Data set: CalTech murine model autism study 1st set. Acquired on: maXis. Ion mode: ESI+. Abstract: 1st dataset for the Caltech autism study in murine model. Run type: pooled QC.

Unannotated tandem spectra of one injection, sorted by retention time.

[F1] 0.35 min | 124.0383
m/z, intensité
124.039, 1000
106.026, 73

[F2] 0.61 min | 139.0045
m/z, intensité
79.021, 1000
139.006, 235
102.969, 179
125.011, 134
84.960, 116
116.004, 83
82.038, 71
98.971, 71
107.001, 71
96.995, 51
115.005, 40
120.996, 40
87.993, 33

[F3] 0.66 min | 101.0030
m/z, intensité
101.002, 1000
97.030, 109
98.019, 89
88.024, 83
97.988, 66
97.010, 63

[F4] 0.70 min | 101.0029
m/z, intensité
101.003, 1000
97.010, 104

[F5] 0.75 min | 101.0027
m/z, intensité
101.002, 1000
88.020, 100

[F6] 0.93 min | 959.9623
m/z, intensité
959.970, 1000
651.409, 161
591.294, 145
621.819, 133
517.818, 117
957.998, 109
159.026, 93
851.034, 93
769.426, 85
811.919, 85
841.312, 85
957.939, 85
496.556, 81
589.892, 81
690.254, 81
867.451, 77
658.291, 73
942.826, 69
291.074, 65
306.043, 65
712.939, 56
856.162, 56
805.951, 48

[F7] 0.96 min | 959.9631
m/z, intensité
959.967, 1000
480.932, 164
957.964, 164
707.687, 160
752.190, 123
196.016, 99
462.809, 92
674.111, 92
844.722, 89
366.862, 78
719.300, 78
950.720, 72
514.871, 65
768.207, 65
469.785, 61
699.741, 61
922.998, 61
952.663, 58
857.315, 48
922.013, 48
582.924, 44
826.664, 44
943.704, 41

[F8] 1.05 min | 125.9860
m/z, intensité
84.959, 1000
102.964, 115
125.984, 90
107.083, 60
96.991, 48

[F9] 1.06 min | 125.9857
m/z, intensité
84.960, 1000
102.972, 253
99.006, 90
125.986, 78
84.939, 69
116.965, 46

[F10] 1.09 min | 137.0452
m/z, intensité
137.046, 1000
79.021, 97
108.082, 97
83.972, 91
96.992, 91
132.953, 84
118.941, 81

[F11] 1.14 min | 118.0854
m/z, intensité
118.085, 1000
98.985, 84

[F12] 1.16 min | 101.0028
m/z, intensité
101.002, 1000
97.027, 185

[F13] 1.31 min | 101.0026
m/z, intensité
101.003, 1000
88.022, 232

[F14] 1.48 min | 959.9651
m/z, intensité
959.959, 1000
138.151, 124
878.191, 121
644.450, 109
704.827, 99
940.434, 90
487.721, 87
641.267, 87
844.949, 87
679.086, 81
609.341, 75
644.738, 71
922.033, 71
677.641, 68
637.384, 65
713.952, 65
824.610, 65
858.832, 65
773.695, 62
789.973, 62
957.997, 62
610.975, 56
509.486, 53
581.773, 53
700.824, 53
874.648, 53
514.816, 40
663.452, 37

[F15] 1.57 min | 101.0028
m/z, intensité
101.003, 1000
88.023, 212
95.009, 129
79.017, 121
97.991, 56

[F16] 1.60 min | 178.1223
m/z, intensité
178.119, 1000
101.003, 954
119.050, 168
149.010, 71
166.984, 71
153.979, 66
146.952, 55
114.948, 51
131.003, 51
124.964, 46
158.970, 38

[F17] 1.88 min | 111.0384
m/z, intensité
96.009, 1000
87.003, 994
99.014, 650
97.027, 198
108.015, 191
106.007, 178
107.022, 153
111.039, 146
97.012, 121

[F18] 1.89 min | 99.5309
m/z, intensité
87.003, 1000
86.002, 319
76.998, 260
97.028, 260
93.050, 219
88.022, 185
90.947, 168

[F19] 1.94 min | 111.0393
m/z, intensité
87.004, 1000
96.008, 794
79.021, 154
99.015, 149
88.024, 140
97.008, 140
87.057, 48

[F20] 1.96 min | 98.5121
m/z, intensité
87.005, 1000
96.006, 688
97.003, 250

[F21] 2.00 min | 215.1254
m/z, intensité
215.124, 1000
201.794, 143
131.969, 82
155.956, 73
198.966, 73
104.006, 70
167.009, 70
176.019, 70
97.064, 67
175.033, 67
175.974, 67
172.988, 64
196.933, 61
150.960, 55
160.121, 55
197.039, 55
197.987, 55
188.002, 52
191.026, 52
203.056, 52

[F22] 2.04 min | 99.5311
m/z, intensité
87.004, 1000
86.003, 444
83.002, 333
78.000, 199
98.010, 199
96.012, 158
88.021, 152

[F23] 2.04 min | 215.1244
m/z, intensité
215.124, 1000
173.055, 115
190.988, 98
176.944, 88
171.038, 85
79.022, 68
102.965, 65
168.978, 65
136.060, 58
134.994, 50
155.968, 48
129.093, 43
205.998, 40

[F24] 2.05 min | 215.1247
m/z, intensité
215.122, 1000
79.021, 188
101.061, 134
84.045, 91
149.937, 91
132.893, 81
173.967, 81
136.048, 77
124.070, 74
138.959, 67
156.041, 60
186.073, 60
191.012, 57

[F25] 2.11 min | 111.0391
m/z, intensité
96.009, 1000
99.012, 557
100.013, 340
97.008, 330
99.946, 311
88.007, 283
108.019, 226
111.037, 198

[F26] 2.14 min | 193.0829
m/z, intensité
193.081, 1000
135.039, 203
148.096, 130
177.028, 114
169.944, 102
171.016, 94
99.980, 89
134.978, 89
170.967, 89
175.111, 85
155.970, 81
164.021, 81
163.027, 77
114.091, 73

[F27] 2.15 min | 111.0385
m/z, intensité
96.008, 1000
87.002, 805
99.012, 360
88.003, 305
88.024, 185
100.032, 175
88.059, 160
97.011, 140
101.031, 140
99.949, 125
105.014, 105
87.068, 65

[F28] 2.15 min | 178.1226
m/z, intensité
178.120, 1000
101.003, 574
149.012, 163
79.023, 100
140.997, 96
170.962, 85
97.993, 81
102.003, 81
116.981, 74
91.052, 67
174.983, 59

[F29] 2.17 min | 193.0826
m/z, intensité
193.083, 1000
151.007, 99
135.040, 93
141.000, 93
79.020, 83
115.999, 83
123.965, 68
185.013, 65
168.023, 62
136.001, 56
163.958, 56
155.967, 52
165.018, 34

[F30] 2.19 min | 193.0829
m/z, intensité
193.081, 1000
135.040, 197
188.962, 183
149.039, 178
161.084, 159
124.964, 149
164.056, 149
152.942, 144
123.966, 135
183.078, 130
113.035, 120
168.945, 115
133.086, 111
175.091, 106
146.994, 91
149.093, 87

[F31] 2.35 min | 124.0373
m/z, intensité
124.037, 1000
79.056, 719
100.032, 266
113.963, 242
109.038, 219
115.961, 94

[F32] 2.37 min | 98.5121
m/z, intensité
87.006, 1000
79.020, 456
96.000, 262
97.009, 262
80.992, 107

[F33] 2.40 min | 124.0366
m/z, intensité
124.038, 1000
79.058, 98
122.013, 86
108.927, 45

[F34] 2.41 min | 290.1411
m/z, intensité
290.139, 1000
169.066, 142
170.959, 140
151.058, 130
247.085, 120
186.143, 107
230.122, 99
247.057, 81
154.125, 79
257.891, 76
84.952, 71
177.014, 71
199.920, 71
107.085, 66
213.983, 66
258.109, 66
163.111, 64
163.931, 64
246.127, 64
267.031, 64
285.887, 64
155.124, 61
160.991, 61
178.049, 61
259.075, 61
283.022, 61
186.062, 59
195.086, 59

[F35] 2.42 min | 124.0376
m/z, intensité
124.038, 1000
79.053, 192
89.015, 133
80.059, 98
113.967, 56
78.035, 50

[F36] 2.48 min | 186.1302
m/z, intensité
163.115, 1000
186.132, 655
181.126, 364
145.103, 351
127.094, 191
98.975, 151
163.056, 147
176.948, 135
108.042, 113
164.111, 113
154.057, 100
75.027, 88
116.984, 85
97.992, 81
83.087, 78
117.078, 75
160.957, 75
161.962, 72
141.060, 66
179.973, 66
139.111, 60
127.075, 56
180.018, 53
140.000, 50
161.098, 50
176.009, 50

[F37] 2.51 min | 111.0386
m/z, intensité
99.014, 1000
87.005, 946
96.009, 739
97.008, 370
107.015, 207
109.018, 179
98.977, 163
88.005, 141
108.019, 130
108.953, 130
96.035, 92
90.947, 87
99.948, 87
96.130, 71

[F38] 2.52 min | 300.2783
m/z, intensité
300.277, 1000
140.143, 273
263.733, 92
291.208, 77
136.050, 65
279.972, 62
199.104, 54
193.912, 52
221.090, 50
277.014, 49
216.124, 47
252.066, 47
241.039, 45
264.234, 45
195.166, 44
121.084, 42
266.922, 42
270.107, 42
276.935, 42
282.013, 42
235.161, 40
243.078, 39
276.040, 39
167.126, 37
229.162, 37
223.099, 35
152.943, 34
203.883, 34

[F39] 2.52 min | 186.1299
m/z, intensité
163.115, 1000
186.132, 652
181.126, 218
145.105, 196
84.958, 190
115.056, 109
75.025, 106
163.936, 106
165.054, 97
163.005, 94
111.055, 91
167.102, 91
160.051, 88
146.020, 85
157.136, 85
177.025, 85
166.014, 82
182.133, 79
140.984, 76
161.976, 73
95.016, 66
162.102, 66
89.041, 63
97.990, 63
146.087, 60
146.106, 60
153.948, 57
181.955, 54

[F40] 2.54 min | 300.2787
m/z, intensité
300.279, 1000
140.142, 216
263.741, 146
237.065, 143
276.093, 102
197.982, 96
263.704, 96
203.053, 90
203.104, 90
165.088, 87
262.174, 76
275.176, 76
209.142, 70
282.117, 67
158.936, 64
240.242, 64
257.976, 61
194.124, 58
282.072, 58
247.091, 55
275.202, 55
168.960, 52
217.064, 52
213.065, 44
241.007, 38
228.096, 35

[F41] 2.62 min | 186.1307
m/z, intensité
163.115, 1000
186.131, 574
181.127, 464
164.114, 121
145.097, 110
158.010, 74
163.053, 61
93.040, 54
75.027, 51
107.050, 49
117.024, 47
182.130, 47
103.055, 45
116.987, 45
152.114, 45
181.951, 45
151.023, 43
135.951, 42
140.989, 42
176.027, 42
79.021, 38
171.900, 38
146.959, 36
163.933, 36
180.019, 36
127.095, 33
121.029, 27

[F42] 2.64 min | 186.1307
m/z, intensité
163.114, 1000
186.129, 765
145.104, 461
181.127, 405
146.999, 87
163.087, 87
79.020, 83
127.095, 75
146.077, 75
149.097, 73
149.014, 70
129.047, 68
146.113, 68
164.118, 68
183.016, 68
114.962, 63
152.017, 63
137.988, 61
165.127, 61
93.040, 56
99.062, 56
143.963, 56
177.001, 56
163.948, 49
75.025, 46
162.002, 46
136.953, 44
163.007, 41

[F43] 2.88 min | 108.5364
m/z, intensité
98.511, 1000
97.514, 358
106.515, 276
98.740, 151
96.518, 147

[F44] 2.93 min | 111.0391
m/z, intensité
87.005, 1000
96.011, 406
88.022, 259
99.011, 224
82.997, 206
95.887, 177
90.949, 171
98.988, 165
79.016, 153

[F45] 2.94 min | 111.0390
m/z, intensité
99.012, 1000
87.002, 990
79.020, 796
82.997, 510
97.018, 469
108.037, 398
77.998, 367
108.020, 367
96.009, 337
109.024, 316
88.007, 296
100.034, 235
95.997, 224
98.969, 112

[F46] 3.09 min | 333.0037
m/z, intensité
291.010, 1000
219.005, 917
255.003, 896
179.012, 875
302.051, 854
333.005, 854
149.058, 812
171.007, 812
272.995, 792
177.015, 750
140.991, 729
237.022, 688
314.895, 688
266.940, 667
221.082, 646
243.922, 646
301.024, 646
124.036, 625
289.106, 625
152.944, 604
290.960, 604
253.011, 563
273.998, 563
289.074, 563
163.106, 521
250.883, 521
315.079, 521
79.022, 500

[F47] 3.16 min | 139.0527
m/z, intensité
79.021, 1000
126.999, 336
125.010, 172
128.013, 123
81.017, 119
116.006, 119
110.997, 104
122.058, 104
108.016, 97
99.949, 90
118.002, 90
117.002, 86

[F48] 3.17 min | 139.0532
m/z, intensité
79.022, 1000
116.005, 734
128.018, 266
125.006, 151
100.944, 133
112.925, 111
97.996, 92
120.042, 89

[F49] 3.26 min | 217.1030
m/z, intensité
217.104, 1000
100.078, 156
149.097, 151
193.037, 151
146.006, 137
177.002, 137
186.028, 127
147.990, 102
176.979, 102
80.948, 98
129.997, 98
133.959, 88
176.903, 83
141.967, 54
142.997, 54

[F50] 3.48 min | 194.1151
m/z, intensité
194.116, 1000
165.031, 139
117.027, 123
152.124, 111
159.009, 111
166.053, 111
147.082, 102
170.974, 102
180.985, 98
98.978, 86
149.938, 82
190.960, 70
167.952, 57
187.936, 53

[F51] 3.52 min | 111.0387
m/z, intensité
87.003, 1000
96.011, 369
99.010, 252
97.008, 208
78.003, 124
100.033, 124
90.001, 120
98.021, 113
97.030, 109
100.009, 106
105.016, 95
99.134, 91
